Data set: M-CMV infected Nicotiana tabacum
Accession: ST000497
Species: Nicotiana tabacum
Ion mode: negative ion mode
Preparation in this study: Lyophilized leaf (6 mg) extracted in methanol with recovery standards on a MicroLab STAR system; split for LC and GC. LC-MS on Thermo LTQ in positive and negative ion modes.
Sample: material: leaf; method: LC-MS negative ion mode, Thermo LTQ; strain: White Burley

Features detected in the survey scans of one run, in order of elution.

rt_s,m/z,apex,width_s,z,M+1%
299,286.7,1.0e3,13,-,-
299,303.3,7.9e2,11,-,-
299,258.6,7.5e2,8,-,-
299,821.5,6.5e2,13,-,-
299,619.6,6.4e2,4,-,-
299,918.4,6.4e2,5,-,-
299,352.4,6.2e2,9,-,-
299,601.2,6.1e2,6,-,-
299,559.5,6.1e2,10,-,-
299,744.6,5.5e2,3,-,-
299,842.0,5.5e2,5,-,-
299,705.4,5.2e2,12,-,-
299,404.9,5.0e2,3,-,-
299,731.0,5.0e2,4,-,-
299,388.7,8.0e2,11,-,-
299,372.1,7.8e2,3,-,-
299,577.4,6.8e2,6,-,-
299,956.7,6.3e2,3,-,-
299,781.4,5.9e2,6,-,-
299,752.8,5.8e2,12,-,-
299,686.6,5.7e2,14,-,-
299,797.5,5.2e2,3,-,-
299,748.9,5.1e2,9,-,-
299,544.4,4.9e2,3,-,-
300,699.2,5.1e3,2,1,39
300,323.3,2.2e3,2,1,29
300,942.2,1.2e3,3,-,-
300,557.4,1.1e3,2,-,-
300,593.3,1.1e3,4,-,-
300,497.2,9.2e2,4,-,-
300,595.5,8.1e2,5,-,-
300,648.9,7.2e2,5,-,-
300,612.8,6.9e2,7,-,-
300,753.3,6.0e2,5,-,-
300,522.5,5.8e2,6,-,-
300,383.1,3.0e3,1,1,27
300,228.3,1.4e3,6,-,-
300,692.5,6.3e2,4,-,-
300,805.4,5.6e2,12,-,-
301,321.2,3.4e3,2,-,-
301,229.0,3.1e3,51,-,-
301,583.3,9.4e2,3,1,41
301,424.4,9.3e2,13,-,-
301,498.6,7.4e2,5,-,-
301,797.9,5.1e2,2,-,-
301,356.9,2.4e3,20,-,-
301,553.3,7.8e2,7,-,-
301,661.2,6.6e2,4,-,-
301,817.4,6.1e2,5,-,-
301,564.8,5.8e2,3,-,-
301,599.3,5.7e2,4,-,-
301,644.6,5.3e2,9,-,-
302,401.1,2.9e3,3,-,-
302,381.2,2.9e3,4,-,-
302,347.2,2.7e3,2,-,-
302,379.6,1.9e3,4,-,-
302,364.3,1.4e3,2,-,-
302,527.4,9.7e2,6,-,-
302,354.5,8.3e2,16,-,-
302,665.2,7.4e2,8,1,52
302,675.5,7.3e2,9,-,-
302,585.4,7.1e2,3,-,-
302,663.4,6.8e2,3,-,-
302,997.1,5.8e2,3,-,-
302,404.4,5.3e2,4,-,-
302,307.3,4.7e3,3,1,25
302,359.3,3.4e3,2,-,-
302,421.1,2.9e3,3,1,24
302,379.2,2.8e3,3,-,-
302,449.2,2.7e3,2,-,-
302,235.3,2.5e3,2,-,-
302,221.2,2.2e3,3,-,-
302,413.1,1.9e3,2,-,-
302,428.3,1.5e3,3,-,-
302,273.2,1.4e3,2,-,-
302,431.1,1.2e3,4,-,-
302,350.4,1.1e3,8,-,-
302,407.4,9.9e2,3,-,-
302,671.5,9.8e2,11,-,-
302,457.3,9.7e2,5,-,-
302,474.6,8.7e2,5,-,-
302,541.2,8.5e2,5,-,-
302,605.6,7.1e2,4,-,-
302,669.0,7.0e2,3,-,-
302,785.2,5.7e2,5,-,-
302,916.4,5.0e2,3,-,-
303,365.3,4.1e3,2,-,-
303,385.0,3.5e3,4,1,29
303,491.4,3.1e3,2,1,42
303,239.1,2.3e3,2,-,-
303,432.0,2.3e3,4,-,-
303,442.9,2.0e3,3,-,-
303,400.4,1.9e3,23,-,-
303,707.4,1.7e3,2,1,57
303,405.3,1.3e3,2,-,-
303,674.8,1.2e3,3,-,-
303,627.2,1.2e3,7,-,-
303,603.5,9.9e2,1,1,58
303,220.3,9.4e2,22,-,-
303,653.4,8.3e2,10,-,-
